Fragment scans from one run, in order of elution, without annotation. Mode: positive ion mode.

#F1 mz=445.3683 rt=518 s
strong (>30%): 57.071 69.070 71.086 83.086 137.060 151.075 417.372
medium (5-30%): 55.055 85.102 95.086 97.102 139.075 165.091 175.111

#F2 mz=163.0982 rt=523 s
strong (>30%): 54.035 81.045 122.072 136.087 163.098
medium (5-30%): 95.061 121.065 121.076 123.080 140.082
weak (<5%): 97.076 113.964 146.071

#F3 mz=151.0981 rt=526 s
strong (>30%): 110.072 111.080 151.098
medium (5-30%): 67.030 68.050 69.045 82.066 83.061 84.056 109.077 122.072 124.087 134.071
weak (<5%): 97.077

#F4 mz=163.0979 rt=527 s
strong (>30%): 54.035 81.045 122.072 136.087 163.098
medium (5-30%): 95.061 113.964 121.064 121.076 123.080 140.082
weak (<5%): 82.053 97.076 146.071

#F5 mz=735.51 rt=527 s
strong (>30%): 147.042 290.149
medium (5-30%): 236.150 291.152
weak (<5%): 468.356 717.506

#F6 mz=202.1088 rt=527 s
strong (>30%): 161.082
medium (5-30%): 79.030 93.045 120.056 121.064 134.071 162.089 179.093 202.109
weak (<5%): 175.098

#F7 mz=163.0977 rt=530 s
strong (>30%): 54.035 81.045 122.072 136.087 163.098
medium (5-30%): 95.061 97.076 113.964 121.064 121.076 123.081 146.071
weak (<5%): 120.056 140.082

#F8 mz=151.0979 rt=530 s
strong (>30%): 110.072 111.080 151.098
medium (5-30%): 67.030 68.050 69.045 82.066 83.061 84.056 95.061 109.077 124.087 134.071
weak (<5%): 122.071

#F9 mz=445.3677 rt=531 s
strong (>30%): 177.091
medium (5-30%): 57.071 69.070 71.086 83.086 95.086 97.102 137.060 139.075 151.075 165.055 165.091 179.070 403.356

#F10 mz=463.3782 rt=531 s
strong (>30%): 57.071 69.070 83.086 139.075 177.091
medium (5-30%): 71.086 85.102 97.102 137.060 151.075 165.054 179.070 403.356 445.367

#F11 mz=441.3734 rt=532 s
strong (>30%): 69.070 81.070 95.086 107.086 109.101 121.101 123.117 133.101 135.117 137.133 147.117
medium (5-30%): 119.086 149.132 161.133

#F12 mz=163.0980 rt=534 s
strong (>30%): 54.035 81.045 122.071 136.087 163.098
medium (5-30%): 95.061 113.964 121.064 121.076 123.080 140.082
weak (<5%): 82.053 97.077 146.071

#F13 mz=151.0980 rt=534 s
strong (>30%): 110.072 111.079 151.098
medium (5-30%): 67.030 68.050 69.045 82.066 83.061 84.056 109.076 110.083 122.071 124.087 134.071

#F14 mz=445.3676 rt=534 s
strong (>30%): 57.071 69.071 71.086 81.070 83.086 95.086 97.102 139.075
medium (5-30%): 93.070 107.086 109.101 111.117 165.055 165.091

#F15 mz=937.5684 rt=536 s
strong (>30%): 537.250 555.260 571.255 572.262 599.250
medium (5-30%): 527.268 533.218 538.254 541.245 573.266 581.239 600.253 615.281 641.260

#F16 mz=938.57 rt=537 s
strong (>30%): 537.249 555.260 571.255 572.261 573.265 599.249 600.253
medium (5-30%): 527.269 533.218 538.253 541.243 556.263 581.238 582.244

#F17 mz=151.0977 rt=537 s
strong (>30%): 110.072 111.079 151.098
medium (5-30%): 67.030 68.050 69.045 83.061 84.056 109.076 110.083 124.087 134.071
weak (<5%): 82.066 122.072

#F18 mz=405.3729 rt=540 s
strong (>30%): 139.075 181.122 195.138 405.373
medium (5-30%): 57.071 69.071 71.086 83.086 97.102 151.112 153.091 167.107 209.154 223.169

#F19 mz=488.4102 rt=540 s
strong (>30%): 165.091
medium (5-30%): 57.071 71.086 81.070 85.102 149.096 166.094 177.091 191.107
weak (<5%): 205.122

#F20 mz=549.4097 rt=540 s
strong (>30%): 81.070 93.070 95.086 105.070 107.086 109.101 119.086 121.101 131.086 133.101 145.101 157.101 159.117 311.294

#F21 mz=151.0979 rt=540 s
strong (>30%): 110.072 111.080 151.098
medium (5-30%): 67.030 68.050 69.046 82.066 83.061 84.056 97.077 109.077 124.087 134.072
weak (<5%): 135.092

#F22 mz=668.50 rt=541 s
strong (>30%): 222.124 223.127
medium (5-30%): 140.082 165.091 203.106 224.141
weak (<5%): 83.049 204.110

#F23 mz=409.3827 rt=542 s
strong (>30%): 69.070 81.070 95.086 107.086 109.101 121.101 123.117 135.117 149.132 163.148 191.179
medium (5-30%): 83.086 137.133 147.117

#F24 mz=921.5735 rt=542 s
strong (>30%): 537.250 565.244 583.255 593.239 625.265
medium (5-30%): 89.060 509.216 519.239 549.249 555.264 566.247 582.246 594.242 643.275

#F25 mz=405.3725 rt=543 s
strong (>30%): 57.071 69.071 71.086 83.086 139.075 151.112 167.107 181.122 195.138 209.154 405.373
medium (5-30%): 97.102 153.091 223.169

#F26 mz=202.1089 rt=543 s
strong (>30%): 161.082
medium (5-30%): 79.030 93.045 120.056 179.093 202.109
weak (<5%): 121.064 134.071 162.088

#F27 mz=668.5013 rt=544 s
strong (>30%): 224.140
medium (5-30%): 165.091 175.076 203.107 222.124 223.127 225.143 240.134 346.188
weak (<5%): 69.071 142.098

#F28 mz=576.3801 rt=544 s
strong (>30%): 320.139
medium (5-30%): 305.116 321.142

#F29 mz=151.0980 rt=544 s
strong (>30%): 110.072 111.080 151.098
medium (5-30%): 67.030 68.050 69.045 82.066 83.061 84.056 109.077 110.084 124.087 134.071
weak (<5%): 135.092

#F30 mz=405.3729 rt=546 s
strong (>30%): 139.075 181.122 195.138 405.373
medium (5-30%): 57.071 69.070 71.086 83.086 85.102 151.112 153.091 167.107 209.154 223.169

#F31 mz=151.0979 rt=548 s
strong (>30%): 110.072 111.079 151.098
medium (5-30%): 67.030 68.050 69.045 82.066 83.061 84.056 109.077 110.084 124.087 134.071
weak (<5%): 68.033

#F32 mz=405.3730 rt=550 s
strong (>30%): 57.071 71.086 139.075 151.112 167.107 181.122 195.138 209.154 223.169 405.373
medium (5-30%): 69.070 83.086 85.102 153.091

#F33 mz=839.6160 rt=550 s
strong (>30%): 206.129 411.250 839.610
medium (5-30%): 166.097 207.132 246.160 412.253
weak (<5%): 204.113 632.483

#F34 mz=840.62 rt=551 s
strong (>30%): 206.129 411.250
medium (5-30%): 166.097 207.132 246.160 412.253 840.617
weak (<5%): 632.481

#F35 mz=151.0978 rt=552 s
strong (>30%): 110.072 111.080 151.098
medium (5-30%): 67.030 68.050 69.045 82.066 83.061 84.056 97.077 109.077 110.084 124.087 134.071

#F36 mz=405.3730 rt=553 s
strong (>30%): 93.070 95.086 111.081 139.075 153.091 167.107 181.122 405.373
medium (5-30%): 57.071 71.086 85.102 195.138 209.154 223.169

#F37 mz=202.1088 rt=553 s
strong (>30%): 161.082
medium (5-30%): 79.030 93.045 120.056 121.064 134.071 162.088 179.093 202.109

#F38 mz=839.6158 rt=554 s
strong (>30%): 206.129 411.251 839.613
medium (5-30%): 166.098 207.132 246.160 412.254 632.476

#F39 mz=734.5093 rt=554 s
strong (>30%): 246.160
medium (5-30%): 165.091 203.107 236.149 244.144 247.163 290.150
weak (<5%): 57.071 69.071 220.108 272.139 474.380

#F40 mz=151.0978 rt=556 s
strong (>30%): 110.072 111.079 151.098
medium (5-30%): 67.030 68.033 68.050 69.045 82.066 83.061 84.056 109.076 124.087 134.071
weak (<5%): 97.076

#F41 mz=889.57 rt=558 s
strong (>30%): 504.247 516.247 531.239 532.242 560.237
medium (5-30%): 485.233 486.239 503.243 515.243 533.245 549.248 550.253 559.234 592.263

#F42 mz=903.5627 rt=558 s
strong (>30%): 503.244 521.255 537.250 538.257 565.244
medium (5-30%): 465.228 466.236 493.264 494.267 504.249 539.261 547.234 566.248 607.254

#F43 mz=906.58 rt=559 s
strong (>30%): 567.260 568.264 627.281 628.285
medium (5-30%): 493.220 494.227 507.239 538.257 539.260 566.250 595.256 596.259 626.274 629.286

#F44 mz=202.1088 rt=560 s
strong (>30%): 161.082
medium (5-30%): 93.045 120.056 202.109
weak (<5%): 79.029 121.064 134.071 162.088 179.092

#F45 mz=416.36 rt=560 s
strong (>30%): 151.075
medium (5-30%): 150.068 152.080 177.091 191.107 205.122
weak (<5%): 57.071 416.365

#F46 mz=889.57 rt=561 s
strong (>30%): 504.248 516.248 531.240 532.243 560.237 592.263
medium (5-30%): 485.233 486.240 503.244 515.243 533.246 549.248 550.253 559.234

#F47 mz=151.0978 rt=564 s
strong (>30%): 110.072 111.079 151.098
medium (5-30%): 64.075 67.030 68.050 69.045 82.066 83.061 84.056 97.076 109.076 124.087 134.071

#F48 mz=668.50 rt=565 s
strong (>30%): 165.091 240.134
medium (5-30%): 142.098 164.083 203.107 212.139 222.124 224.139 241.137 428.365 429.367 470.382
weak (<5%): 166.095 205.122

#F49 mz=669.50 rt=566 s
strong (>30%): 165.091 240.134
medium (5-30%): 142.098 166.094 212.139 224.139 241.137
weak (<5%): 164.083

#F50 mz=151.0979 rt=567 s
strong (>30%): 110.072 111.079 151.098
medium (5-30%): 67.030 68.050 69.045 82.066 83.061 84.056 95.061 109.077 110.084 124.087 134.071

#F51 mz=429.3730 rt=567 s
strong (>30%): 165.091
medium (5-30%): 57.071 71.086 85.102 95.086 149.096 163.112 164.083 166.095 177.091 191.106 205.122
weak (<5%): 81.070 109.102

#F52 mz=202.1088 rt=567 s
strong (>30%): 161.082
medium (5-30%): 79.030 93.045 120.056 134.071 162.088 202.109
weak (<5%): 64.072 121.064 175.098 179.093

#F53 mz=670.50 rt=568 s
strong (>30%): 165.091 240.134 241.138
medium (5-30%): 142.098 143.102 166.094 212.139 213.143 242.140

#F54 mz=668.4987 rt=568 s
strong (>30%): 165.091 240.134
medium (5-30%): 142.098 164.083 212.139 428.365 470.382
weak (<5%): 166.094 205.122 241.137 429.368

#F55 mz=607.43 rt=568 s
strong (>30%): 165.091
medium (5-30%): 164.083 180.077 203.107 204.113 205.122 217.122 428.365

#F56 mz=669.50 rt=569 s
strong (>30%): 165.091 240.134
medium (5-30%): 142.098 164.084 166.094 208.145 212.139 241.138
weak (<5%): 182.093 429.369

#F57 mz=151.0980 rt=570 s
strong (>30%): 110.072 111.080 151.098
medium (5-30%): 67.030 68.033 68.050 69.045 83.061 84.056 97.077 109.077 124.087 134.071
weak (<5%): 82.066

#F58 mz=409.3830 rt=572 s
strong (>30%): 81.070 95.086 109.102 137.133
medium (5-30%): 69.071 93.070 107.086 119.086 121.101 123.117 133.101 135.117 149.132 161.133

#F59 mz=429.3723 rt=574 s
strong (>30%): 165.091
medium (5-30%): 57.071 69.070 71.086 85.102 95.086 149.096 163.112 166.094 175.112 177.091 191.106 205.122
weak (<5%): 219.138

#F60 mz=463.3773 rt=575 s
strong (>30%): 57.071 63.979 69.070 71.086 83.086 97.101 137.060 139.075 165.091 177.091 445.368
medium (5-30%): 85.102 95.086 151.076

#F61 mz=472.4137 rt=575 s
strong (>30%): 164.107 165.091 194.117 206.117
medium (5-30%): 57.071 69.070 71.086 83.086 97.101 135.080 147.081 149.096 152.106 207.120

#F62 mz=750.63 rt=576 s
strong (>30%): 750.631
weak (<5%): 304.167 465.356

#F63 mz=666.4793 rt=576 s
strong (>30%): 222.123
medium (5-30%): 140.082 144.113 152.082 165.091 203.107 206.128 224.139 405.347
weak (<5%): 57.070 89.060 223.127

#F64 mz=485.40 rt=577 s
strong (>30%): 177.091 203.107
medium (5-30%): 57.071 69.071 71.086 83.086 151.076 165.091 176.084 179.107 189.091 191.107 205.123 221.117

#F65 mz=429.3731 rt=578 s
strong (>30%): 165.091
medium (5-30%): 57.071 71.086 81.070 85.102 95.086 149.096 163.112 164.083 175.112 177.091 191.107 205.122 219.138

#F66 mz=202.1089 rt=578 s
strong (>30%): 161.082
medium (5-30%): 93.045 120.056 134.071 162.089 179.093 202.109
weak (<5%): 63.906 79.030 121.064

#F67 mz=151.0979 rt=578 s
strong (>30%): 110.072 111.080 151.098
medium (5-30%): 67.030 68.033 68.050 69.045 83.061 84.056 97.076 109.077 124.087 134.071
weak (<5%): 82.066

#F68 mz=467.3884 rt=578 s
strong (>30%): 201.091 467.388
medium (5-30%): 202.097 203.107

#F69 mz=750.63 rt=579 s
strong (>30%): 750.633
weak (<5%): 126.103 465.358

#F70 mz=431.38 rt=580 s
strong (>30%): 164.083 165.091 166.094
medium (5-30%): 57.071 71.086 167.070 177.091 205.122 206.126
weak (<5%): 149.096 163.112 191.107

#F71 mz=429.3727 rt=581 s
strong (>30%): 165.091
medium (5-30%): 57.071 71.086 81.070 85.102 95.086 149.096 163.112 164.083 175.112 177.091 191.107 205.122
weak (<5%): 166.094

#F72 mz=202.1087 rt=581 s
strong (>30%): 161.082
medium (5-30%): 63.953 93.045 120.056 121.064 134.071 179.093 202.109
weak (<5%): 79.030 162.089

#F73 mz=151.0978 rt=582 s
strong (>30%): 110.072 111.079 151.098
medium (5-30%): 67.030 68.033 68.050 69.045 83.061 84.056 109.076 124.087 134.071
weak (<5%): 82.066 122.071

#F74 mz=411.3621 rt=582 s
strong (>30%): 69.070 83.086 97.065 109.065
medium (5-30%): 55.055 57.071 71.086 81.070 95.086 97.102 411.361
weak (<5%): 83.049 109.101 175.112

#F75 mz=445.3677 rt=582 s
strong (>30%): 55.055 57.071 69.071 71.086 81.070 83.086 95.086 97.102 109.102 111.117 139.075 165.091
medium (5-30%): 85.102 107.086

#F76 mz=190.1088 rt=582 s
strong (>30%): 80.050 107.061 148.087 149.082 150.090 190.108
medium (5-30%): 66.034 67.030 108.056 109.076 110.072 122.072 163.098 173.082

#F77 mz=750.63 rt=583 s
strong (>30%): 750.637
weak (<5%): 81.071 87.092 93.070 107.086 112.087 124.988 165.091 169.208 182.798 361.796 465.349 599.910 704.329

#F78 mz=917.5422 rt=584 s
strong (>30%): 561.213
medium (5-30%): 515.208 517.232 533.217 543.202 545.218 546.221 562.216 571.197 579.224 589.208 621.235
weak (<5%): 551.230 839.511

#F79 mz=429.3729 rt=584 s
strong (>30%): 165.091
medium (5-30%): 57.071 71.086 85.102 95.086 149.096 163.112 164.083 166.094 175.112 177.091 191.106 205.122
weak (<5%): 81.070

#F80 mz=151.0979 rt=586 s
strong (>30%): 110.072 111.079 151.098
medium (5-30%): 67.030 68.033 68.050 69.045 83.061 84.056 109.077 124.087 134.071
weak (<5%): 82.066 95.061

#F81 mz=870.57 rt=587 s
strong (>30%): 533.255 592.268 593.276
medium (5-30%): 459.218 460.224 519.239 531.239
weak (<5%): 532.246

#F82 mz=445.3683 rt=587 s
strong (>30%): 57.071 69.071 71.086 81.070 83.086 95.086 97.102 107.086 109.102 111.117 139.075
medium (5-30%): 55.055 165.055 165.091

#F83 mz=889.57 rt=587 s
strong (>30%): 476.215 503.243 504.248 516.248 522.262 531.240 532.243 549.249 550.253 551.258 560.237 592.263 609.270 610.274

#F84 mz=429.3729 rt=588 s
strong (>30%): 165.091
medium (5-30%): 57.071 71.086 81.070 85.102 95.086 109.102 149.096 163.112 164.083 175.112 177.091 191.107 205.122

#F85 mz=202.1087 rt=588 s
strong (>30%): 161.082
medium (5-30%): 79.030 93.045 120.056 121.064 134.071 162.088 202.109
weak (<5%): 179.093

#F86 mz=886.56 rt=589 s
strong (>30%): 475.212 503.245 521.260 531.240 547.234 548.241 549.250 559.235 591.261 609.271
medium (5-30%): 485.234 515.245 550.258 608.263

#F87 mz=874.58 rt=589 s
strong (>30%): 533.255 534.258 535.261 593.274 594.278 595.282
medium (5-30%): 460.222 461.227 462.233 520.243 536.265 592.270 596.285
weak (<5%): 521.244

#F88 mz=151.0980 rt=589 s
strong (>30%): 110.072 111.080 151.098
medium (5-30%): 67.030 68.050 69.045 82.066 83.061 84.056 109.077 124.087 134.071
weak (<5%): 97.076 122.072

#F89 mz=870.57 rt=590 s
strong (>30%): 533.254 592.268 593.275
medium (5-30%): 459.217 460.224 519.238 531.239
weak (<5%): 492.252 532.245

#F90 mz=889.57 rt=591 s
strong (>30%): 503.244 504.248 522.263 531.240 532.242 533.247 549.248 550.253 551.258 559.234 560.237 592.263 609.270 610.274

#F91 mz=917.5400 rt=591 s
strong (>30%): 533.218 545.219 561.213 589.207
medium (5-30%): 69.071 505.184 515.208 534.222 551.231 562.217 578.225 579.225 621.235 639.249

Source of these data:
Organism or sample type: Euphorbiaceae
Acquired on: Q-Exactive Plus
Preparation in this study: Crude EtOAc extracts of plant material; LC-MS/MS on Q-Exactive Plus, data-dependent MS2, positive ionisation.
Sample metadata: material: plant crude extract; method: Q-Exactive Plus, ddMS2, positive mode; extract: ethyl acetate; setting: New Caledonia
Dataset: New Caledonian Euphorbiaceae part2
